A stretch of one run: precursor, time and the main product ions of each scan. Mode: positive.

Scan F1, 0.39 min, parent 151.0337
66.0182 53
68.0159 7
68.9814 78
69.9826 7
82.0133 49
84.0438 21
85.0468 8
86.9924 28
96.9875 9
100.0228 8
110.0076 100
111.0094 11
112.0058 9
128.0188 33

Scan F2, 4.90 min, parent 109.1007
55.9334 26
57.9342 44
68.9931 12
72.9369 23
77.9981 59
78.9976 34
81.9363 23
82.9953 17
87.0035 100
88.0031 53
96.0097 16
97.0095 28
98.0002 14
99.9475 13

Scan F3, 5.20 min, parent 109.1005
55.9335 32
57.9340 54
72.9368 27
77.9982 40
78.9979 53
81.9363 14
82.9958 19
83.9967 25
87.0035 100
88.0032 76
96.0088 16
97.0087 50
98.0021 11
99.9470 12

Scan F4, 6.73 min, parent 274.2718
72.9355 5
147.1174 5
158.9615 12
198.9319 5
211.9842 6
256.2604 7
274.2743 100

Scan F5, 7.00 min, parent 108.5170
55.9338 17
57.9342 77
59.9289 10
72.9360 11
77.9976 32
78.9981 64
81.9369 14
82.9956 19
83.9959 21
87.0029 56
88.0037 100
89.0006 10
97.0087 43
97.9991 19

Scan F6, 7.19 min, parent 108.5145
55.9336 23
57.9340 79
72.9366 11
77.9981 36
78.9981 55
79.9962 10
82.9961 17
83.9961 21
87.0037 42
88.0038 100
89.0011 15
97.0087 35
97.9994 22
98.9603 9

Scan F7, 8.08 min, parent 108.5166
57.9340 79
59.9294 9
77.9984 20
78.9980 62
83.9964 31
87.0031 25
88.0037 100
89.0011 8
93.0010 11
96.0090 7
97.0090 37
97.9998 20
98.9608 7
106.0151 7

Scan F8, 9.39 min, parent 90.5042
57.9341 100
59.9291 23
78.9979 8
83.9374 5
83.9958 8
84.9452 7
88.0037 23
89.0018 9

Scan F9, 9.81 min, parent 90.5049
57.9341 100
59.9292 40
71.9406 6
74.9976 10
78.9987 19
86.9398 5
88.0031 19

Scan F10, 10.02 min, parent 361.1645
77.0371 5
91.0530 4
105.0324 82
106.0369 11
140.9934 6
150.9779 7
152.9959 6
163.0743 100
164.0776 9
176.9935 6
211.0269 6
223.0263 6

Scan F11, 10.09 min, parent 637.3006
57.0691 11
83.0480 5
147.1160 20
163.0150 5
239.0463 10
337.0233 51
338.0287 6
393.0863 35
394.0901 6
469.1180 7
525.1812 19
581.2446 22
582.2470 6
637.3068 100

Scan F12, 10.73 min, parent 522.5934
57.0694 7
184.0741 5
270.3164 11
298.3487 10
522.5994 100

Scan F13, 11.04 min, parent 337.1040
55.0541 1
88.0753 1
149.0584 1
150.0617 1
184.0734 1
256.2627 2
335.2170 1
337.1046 100

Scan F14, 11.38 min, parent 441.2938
111.0263 13
124.0881 5
169.0687 5
315.1545 3
441.2979 100

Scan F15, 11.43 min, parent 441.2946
93.0697 4
111.0256 12
169.0676 7
315.1563 3
441.2981 100

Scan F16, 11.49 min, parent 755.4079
184.0728 93
337.1051 100
338.1078 15

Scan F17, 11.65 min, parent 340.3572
57.0698 6
105.0327 22
163.0755 47
337.1053 89
338.1081 100
338.3413 9
340.3564 42

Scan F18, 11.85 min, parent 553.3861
263.1992 1
313.1806 21
314.1838 3
315.1757 1
550.6286 1
551.3563 1
551.6304 3
553.3909 100

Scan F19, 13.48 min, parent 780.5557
86.0955 5
146.9811 15
184.0726 100
780.5545 10

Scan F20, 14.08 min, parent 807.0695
86.0959 6
146.9813 11
184.0727 100
185.0756 5
804.5563 4

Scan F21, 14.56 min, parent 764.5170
91.0531 18
93.0693 12
95.0846 24
105.0688 12
119.0852 19
131.0850 15
184.0731 78
185.0762 17
239.2364 11
339.2898 16
623.5057 72
624.5099 32
625.5195 24
764.5250 100

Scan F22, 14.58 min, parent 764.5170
71.0846 13
81.0692 18
91.0539 20
95.0848 29
105.0690 14
109.0999 15
119.0845 18
131.0851 18
184.0728 68
339.2893 19
623.5049 73
624.5099 36
625.5194 25
764.5256 100

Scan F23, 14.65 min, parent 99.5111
57.9341 72
59.9294 24
74.9373 27
78.9980 77
79.9959 28
83.9960 20
84.9454 13
84.9940 13
88.0037 100
89.0016 37
90.0005 11
93.0012 12
97.0093 49
98.0005 40

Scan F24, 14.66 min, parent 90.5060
57.9340 100
59.9295 41
61.9275 9
74.9371 5
78.9981 14
79.9959 6
83.9971 5
84.9449 5
88.0038 23
89.0014 9

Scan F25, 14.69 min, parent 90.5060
57.9339 100
59.9292 35
61.9272 5
74.9972 6
78.9980 16
79.9960 7
80.9393 4
83.9973 4
84.9445 8
88.0038 20
89.0007 7

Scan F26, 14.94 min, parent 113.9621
55.9335 17
57.9339 87
59.9294 42
72.9362 51
78.9979 73
79.9962 33
83.9960 33
84.9930 12
88.0034 100
89.0014 53
93.0007 15
97.0087 52
98.0021 27
98.9973 12

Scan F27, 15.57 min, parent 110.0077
55.9336 35
57.9340 12
68.9926 12
72.9363 23
77.9979 62
78.9978 10
81.9364 21
82.9958 28
87.0032 100
88.0039 14
89.0020 6
96.0088 20
97.0089 6
99.9469 11

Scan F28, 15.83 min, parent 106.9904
55.9336 40
65.9910 6
68.9933 14
70.9898 9
72.9367 17
77.0010 9
77.9981 77
79.9402 5
81.9363 30
82.9960 28
86.0063 20
87.0032 100
96.0077 15
99.9475 21

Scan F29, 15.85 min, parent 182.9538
55.9334 10
56.9414 41
72.9363 8
95.9725 8
97.9676 100
98.9697 4
113.9626 14
126.9677 5
127.9737 5
141.9578 19

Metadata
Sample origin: Mus musculus
Instrument: impact II
Run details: method: reversed-phase C18, positive mode, Impact II QTOF; material: liver
Data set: Analysis of dietary 13C6 isotope tracing through untargeted metabolomics - Reversephasepositive part
